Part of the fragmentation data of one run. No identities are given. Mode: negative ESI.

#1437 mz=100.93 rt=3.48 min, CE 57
99.90;1  99.93;100  100.93;6  100.93;1  100.95;3  100.96;3

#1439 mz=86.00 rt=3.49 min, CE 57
54.18;4  64.43;4  78.16;3  86.00;100

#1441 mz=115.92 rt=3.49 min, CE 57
54.08;2  72.05;5  73.03;11  79.33;2  80.11;2  89.01;4  98.02;9  99.93;100  100.93;3  115.85;2  115.92;67  116.03;4  116.03;3  116.07;8

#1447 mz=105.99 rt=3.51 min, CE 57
60.00;100  105.99;10

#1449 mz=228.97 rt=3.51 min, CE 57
61.99;96  71.93;32  75.80;42  115.92;100  123.71;29  181.90;36  184.01;34  192.19;34  219.01;31

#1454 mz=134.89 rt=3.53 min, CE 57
65.30;3  76.34;2  79.69;3  99.93;24  134.87;40  134.89;100

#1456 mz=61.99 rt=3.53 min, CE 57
61.99;100

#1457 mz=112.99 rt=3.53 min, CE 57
69.00;100  112.99;4

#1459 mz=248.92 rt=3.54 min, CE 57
61.99;43  71.12;5  99.00;5  99.93;100  115.92;33  116.93;13  158.94;22  202.93;13  204.93;17

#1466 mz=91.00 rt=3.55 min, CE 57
57.31;100  81.01;95

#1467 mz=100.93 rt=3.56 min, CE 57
99.93;100  99.95;1  100.93;6  100.93;1  100.95;2  100.96;3

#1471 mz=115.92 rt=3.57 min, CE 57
72.05;7  73.03;7  89.01;4  98.02;11  99.93;100  115.92;66  116.03;3  116.04;5  116.07;5

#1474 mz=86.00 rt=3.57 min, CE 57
57.87;4  81.70;4  86.00;100

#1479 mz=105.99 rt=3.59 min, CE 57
53.94;2  57.32;2  60.00;100  105.99;13

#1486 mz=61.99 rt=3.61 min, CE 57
61.99;100

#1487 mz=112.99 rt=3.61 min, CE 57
69.00;100  112.99;4

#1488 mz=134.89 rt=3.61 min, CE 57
53.51;2  61.74;2  63.71;2  83.98;3  87.54;2  93.59;2  99.93;18  105.55;2  134.87;40  134.89;100

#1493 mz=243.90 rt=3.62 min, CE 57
61.99;100  89.93;2  151.91;2  197.91;13  243.90;28

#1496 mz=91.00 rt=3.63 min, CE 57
89.63;83  91.03;100

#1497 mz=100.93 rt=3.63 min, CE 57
99.93;100  100.93;5  100.93;1  100.95;3  100.96;2

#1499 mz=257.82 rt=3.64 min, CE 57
99.93;4  183.91;5  184.88;14  186.87;7  202.89;21  204.88;13  219.85;45  221.84;100  257.82;12

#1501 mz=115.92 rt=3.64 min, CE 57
72.05;8  73.03;8  89.01;5  98.02;9  99.01;2  99.93;100  115.92;69  116.03;5  116.04;7  116.07;6

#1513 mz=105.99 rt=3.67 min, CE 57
60.00;100  105.99;12

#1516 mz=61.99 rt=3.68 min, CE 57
61.99;100

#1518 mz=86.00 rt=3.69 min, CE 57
51.15;4  59.16;4  60.72;4  75.27;4  86.00;100

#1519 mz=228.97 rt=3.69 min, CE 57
60.29;40  61.99;80  99.93;60  115.92;100  181.90;62  202.89;53

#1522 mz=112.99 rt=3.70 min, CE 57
69.00;100  112.99;4

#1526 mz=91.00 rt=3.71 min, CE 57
53.24;84  59.29;85  65.53;85  65.71;78  72.47;80  74.59;73  82.31;89  91.03;100

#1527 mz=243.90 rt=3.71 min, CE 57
61.99;100  89.93;3  197.91;12  243.90;31

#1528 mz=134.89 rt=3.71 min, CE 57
51.75;2  55.43;2  57.31;2  98.87;2  99.93;18  134.87;42  134.89;100

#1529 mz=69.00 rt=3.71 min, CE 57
57.79;3  63.72;3  66.90;3  69.00;100

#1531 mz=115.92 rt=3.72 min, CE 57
72.05;7  73.03;14  88.04;3  89.01;6  98.02;11  99.01;3  99.93;100  115.92;76  116.03;4  116.03;4  116.07;7

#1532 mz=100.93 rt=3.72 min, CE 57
99.91;1  99.93;100  100.93;6  100.93;1  100.95;3  100.96;2

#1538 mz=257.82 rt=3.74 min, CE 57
99.93;5  183.91;5  184.88;15  186.87;9  202.89;21  204.88;10  219.85;51  221.84;100  257.82;10

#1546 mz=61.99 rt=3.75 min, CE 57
61.99;100

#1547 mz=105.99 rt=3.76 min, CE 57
60.00;100  105.99;12

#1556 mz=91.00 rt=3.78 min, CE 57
51.62;93  57.53;100

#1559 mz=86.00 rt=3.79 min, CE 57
86.00;100

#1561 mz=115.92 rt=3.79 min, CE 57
70.03;2  72.05;5  73.03;14  85.29;2  89.01;7  98.02;13  99.93;100  99.95;2  100.93;3  115.92;70  116.03;4  116.04;5  116.07;7

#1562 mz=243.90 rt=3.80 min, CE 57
61.99;100  89.93;3  151.91;2  197.91;13  243.90;26

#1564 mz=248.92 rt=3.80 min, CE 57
61.99;39  64.97;6  67.37;6  99.93;100  115.92;40  116.93;13  129.29;6  158.94;26  202.93;17  204.93;22

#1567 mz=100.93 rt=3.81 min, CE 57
99.91;2  99.93;100  99.95;1  100.93;5  100.93;1  100.95;2  100.96;2

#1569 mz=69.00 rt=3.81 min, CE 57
50.25;5  58.10;5  60.78;5  69.00;100

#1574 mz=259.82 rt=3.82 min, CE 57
111.84;2  118.57;2  183.91;4  184.88;7  186.87;15  198.93;3  202.89;11  204.88;23  221.84;100  223.82;3  223.84;60  259.82;11

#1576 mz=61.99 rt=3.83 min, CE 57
61.99;100

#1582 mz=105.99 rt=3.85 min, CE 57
60.00;100  65.01;2  105.99;12

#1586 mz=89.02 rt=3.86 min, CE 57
69.07;11  89.02;100

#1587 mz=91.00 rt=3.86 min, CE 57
57.88;100  71.38;96

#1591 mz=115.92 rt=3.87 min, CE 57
52.14;2  72.05;7  73.03;14  76.59;2  89.01;7  98.02;13  99.93;100  100.93;2  104.90;2  115.92;76  116.03;6  116.04;6  116.07;4

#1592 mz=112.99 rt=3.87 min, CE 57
69.00;100  112.99;4

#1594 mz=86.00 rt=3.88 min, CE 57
53.65;4  54.62;4  86.00;100

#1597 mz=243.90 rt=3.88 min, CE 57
61.99;100  151.91;2  197.91;17  243.90;38

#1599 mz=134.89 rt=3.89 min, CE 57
63.39;3  63.77;2  67.26;2  82.14;2  95.52;3  99.93;26  134.87;55  134.89;100

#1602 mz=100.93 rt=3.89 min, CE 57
99.93;100  99.95;1  100.93;6  100.95;2  100.96;3

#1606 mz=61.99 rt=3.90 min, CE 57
61.99;100

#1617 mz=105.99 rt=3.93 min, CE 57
53.75;3  58.24;2  60.00;100  97.54;2  105.99;13

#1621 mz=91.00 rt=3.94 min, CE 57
55.56;49  70.69;48  91.03;100

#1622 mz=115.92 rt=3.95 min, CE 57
51.38;2  58.97;2  72.05;7  73.03;10  78.81;2  86.13;2  89.01;7  92.92;2  98.02;9  99.93;100  113.40;2  115.92;75  116.04;5  116.07;5

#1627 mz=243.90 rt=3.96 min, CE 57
61.99;100  197.91;16  243.87;2  243.90;33

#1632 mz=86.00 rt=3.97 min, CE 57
51.39;4  54.90;4  67.70;4  83.98;6  86.00;100

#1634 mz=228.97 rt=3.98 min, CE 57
52.18;33  61.99;48  79.49;35  115.92;100  118.42;41  121.91;34  124.68;36  135.22;39  148.08;38  149.37;36  161.55;35  181.90;49  202.89;57  216.05;34

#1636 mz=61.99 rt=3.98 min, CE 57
61.99;100

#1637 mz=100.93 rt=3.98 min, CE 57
99.93;100  99.95;1  100.93;6  100.93;1  100.95;2  100.95;1  100.96;2

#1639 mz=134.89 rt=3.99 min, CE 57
52.66;2  99.93;21  104.91;3  134.87;52  134.89;100

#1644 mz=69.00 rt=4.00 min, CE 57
56.67;3  59.81;2  69.00;100

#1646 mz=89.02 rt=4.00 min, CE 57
54.46;12  89.02;100

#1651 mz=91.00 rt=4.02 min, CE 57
63.15;100  85.29;100

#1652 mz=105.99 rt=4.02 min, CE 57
60.00;100  64.08;2  69.11;2  97.54;2  105.99;10

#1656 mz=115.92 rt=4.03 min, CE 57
72.05;9  73.03;9  89.01;7  98.02;12  99.01;2  99.93;100  103.63;2  115.92;74  116.03;4  116.04;6  116.07;8

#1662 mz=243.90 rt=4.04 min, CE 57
61.99;100  89.93;2  151.91;2  197.91;13  243.90;29

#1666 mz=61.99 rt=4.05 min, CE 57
61.99;100

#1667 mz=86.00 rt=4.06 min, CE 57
55.53;4  57.42;4  74.56;4  86.00;100

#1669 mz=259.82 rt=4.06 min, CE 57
54.79;3  93.58;3  116.43;3  118.43;3  183.91;3  184.88;7  186.87;14  202.89;10  204.88;20  213.08;3  221.84;100  223.84;55  242.69;3  259.82;11

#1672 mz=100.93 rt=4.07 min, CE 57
51.94;11  62.94;14  87.02;13  100.93;100  100.93;22  100.95;60  100.96;67

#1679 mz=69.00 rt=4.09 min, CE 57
58.34;2  63.61;2  66.21;2  69.00;100

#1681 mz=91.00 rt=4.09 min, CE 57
54.57;74  56.22;59  56.58;70  69.41;61  91.03;100

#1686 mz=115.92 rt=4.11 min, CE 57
72.05;9  73.03;14  89.01;9  98.02;15  99.01;4  99.91;2  99.93;100  100.93;2  115.92;82  116.03;6  116.04;6  116.07;8

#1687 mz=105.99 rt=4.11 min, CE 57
60.00;100  105.99;12

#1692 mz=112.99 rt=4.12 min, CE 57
69.00;100  112.99;4

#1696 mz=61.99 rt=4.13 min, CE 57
61.99;100

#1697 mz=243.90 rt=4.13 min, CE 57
61.99;100  89.93;3  151.91;2  197.91;17  243.90;37

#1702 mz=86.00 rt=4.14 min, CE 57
52.10;4  58.19;4  61.34;4  65.70;4  86.00;100

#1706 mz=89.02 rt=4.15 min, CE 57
89.02;100

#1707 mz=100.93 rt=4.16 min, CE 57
99.91;2  99.93;100  100.93;5  100.93;1  100.95;3  100.96;7

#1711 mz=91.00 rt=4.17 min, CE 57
79.22;40  90.93;51  91.03;100

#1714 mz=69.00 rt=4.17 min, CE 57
61.85;3  65.95;2  69.00;100

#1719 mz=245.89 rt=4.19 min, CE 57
61.99;100  91.92;3  199.90;13  245.90;26

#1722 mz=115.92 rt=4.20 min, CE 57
70.03;2  72.05;6  73.03;11  89.01;4  98.02;14  99.01;3  99.93;100  115.92;59  116.03;7  116.03;5  116.07;8

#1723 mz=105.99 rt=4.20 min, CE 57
60.00;100  105.99;12

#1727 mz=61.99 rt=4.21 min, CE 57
61.99;100

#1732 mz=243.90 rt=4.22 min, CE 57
61.99;100  89.93;3  197.91;15  243.90;33

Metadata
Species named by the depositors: Eggerthella lenta
Instrument: Thermo Q Exactive HF hybrid Orbitrap
This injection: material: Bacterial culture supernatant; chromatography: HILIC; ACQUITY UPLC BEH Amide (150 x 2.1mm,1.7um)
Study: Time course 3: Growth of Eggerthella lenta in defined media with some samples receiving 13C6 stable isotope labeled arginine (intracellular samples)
